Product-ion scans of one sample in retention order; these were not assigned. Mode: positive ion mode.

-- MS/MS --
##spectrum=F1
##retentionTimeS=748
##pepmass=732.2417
x=117.092 y=9
x=173.118 y=6
x=389.250 y=11
x=433.270 y=6
x=447.289 y=8
x=491.314 y=6
x=505.335 y=10
x=547.871 y=6
x=549.360 y=9
x=562.367 y=8
x=563.374 y=8
x=607.401 y=7
x=621.415 y=17
x=622.418 y=8
x=651.423 y=7
x=665.440 y=8
x=679.453 y=10
x=718.668 y=6
x=719.078 y=10
x=723.479 y=12
x=728.992 y=6
x=732.241 y=100

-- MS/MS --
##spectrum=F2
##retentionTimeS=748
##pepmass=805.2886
x=117.092 y=10
x=161.117 y=14
x=179.115 y=13
x=332.217 y=10
x=389.250 y=10
x=447.288 y=14
x=491.316 y=10
x=505.335 y=10
x=535.349 y=10
x=555.352 y=10
x=593.386 y=10
x=607.405 y=20
x=665.438 y=10
x=709.457 y=10
x=753.498 y=11
x=767.521 y=12
x=768.520 y=13
x=769.268 y=10
x=791.282 y=11
x=802.808 y=13
x=803.053 y=12
x=805.290 y=100

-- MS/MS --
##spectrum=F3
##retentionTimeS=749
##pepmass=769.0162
x=117.090 y=9
x=175.132 y=8
x=237.164 y=9
x=389.250 y=15
x=433.279 y=10
x=505.333 y=13
x=563.378 y=9
x=591.885 y=8
x=607.405 y=11
x=621.416 y=9
x=651.422 y=9
x=679.465 y=16
x=709.469 y=8
x=723.485 y=12
x=739.481 y=8
x=765.258 y=8
x=765.517 y=10
x=766.298 y=8
x=766.549 y=9
x=766.798 y=8
x=767.280 y=21
x=769.016 y=100

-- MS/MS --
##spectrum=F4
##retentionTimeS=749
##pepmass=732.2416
x=117.093 y=10
x=157.102 y=9
x=175.133 y=9
x=233.171 y=12
x=389.250 y=9
x=447.291 y=12
x=505.328 y=15
x=518.343 y=10
x=549.357 y=8
x=562.368 y=12
x=563.373 y=9
x=593.385 y=8
x=607.403 y=12
x=621.417 y=9
x=622.417 y=9
x=665.441 y=8
x=679.457 y=11
x=723.485 y=11
x=726.738 y=9
x=728.741 y=10
x=728.985 y=11
x=732.243 y=100

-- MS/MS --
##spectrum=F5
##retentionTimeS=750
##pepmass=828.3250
x=117.090 y=55
x=175.134 y=66
x=491.322 y=51
x=535.342 y=54
x=549.359 y=96
x=563.375 y=63
x=607.399 y=83
x=621.419 y=57
x=651.427 y=53
x=665.445 y=75
x=709.465 y=100
x=723.485 y=63
x=781.527 y=59
x=782.529 y=53
x=794.284 y=82
x=794.775 y=61
x=795.031 y=72
x=795.539 y=51
x=825.566 y=89
x=825.808 y=60
x=826.560 y=72
x=828.327 y=72

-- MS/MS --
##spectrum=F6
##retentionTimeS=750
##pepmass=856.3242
x=115.076 y=10
x=117.091 y=11
x=375.235 y=12
x=433.279 y=9
x=549.359 y=10
x=563.381 y=9
x=593.385 y=8
x=607.403 y=11
x=651.430 y=16
x=665.443 y=14
x=666.449 y=8
x=709.474 y=9
x=723.486 y=8
x=767.514 y=12
x=819.545 y=10
x=819.798 y=10
x=820.051 y=11
x=825.555 y=11
x=842.064 y=8
x=853.846 y=10
x=854.099 y=9
x=856.327 y=100

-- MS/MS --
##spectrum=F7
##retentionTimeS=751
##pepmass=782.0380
x=117.092 y=36
x=186.126 y=34
x=447.293 y=30
x=491.319 y=33
x=505.335 y=41
x=549.362 y=31
x=563.376 y=48
x=607.403 y=29
x=621.414 y=30
x=665.444 y=40
x=723.482 y=25
x=737.498 y=31
x=767.512 y=28
x=768.515 y=34
x=769.021 y=27
x=769.262 y=26
x=779.520 y=68
x=779.770 y=72
x=780.023 y=76
x=780.283 y=45
x=780.525 y=43
x=782.035 y=100

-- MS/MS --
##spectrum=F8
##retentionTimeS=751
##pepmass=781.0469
x=117.091 y=45
x=175.133 y=33
x=389.253 y=39
x=433.279 y=34
x=447.296 y=45
x=491.322 y=34
x=540.360 y=33
x=563.379 y=42
x=607.403 y=44
x=621.422 y=43
x=651.431 y=42
x=665.445 y=82
x=679.465 y=39
x=709.470 y=45
x=723.484 y=65
x=724.488 y=35
x=737.499 y=36
x=768.776 y=38
x=778.535 y=41
x=778.783 y=40
x=779.047 y=33
x=779.522 y=100

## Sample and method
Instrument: maXis
Run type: blank
Dataset: Cyanobacteria Plate 32 33 34
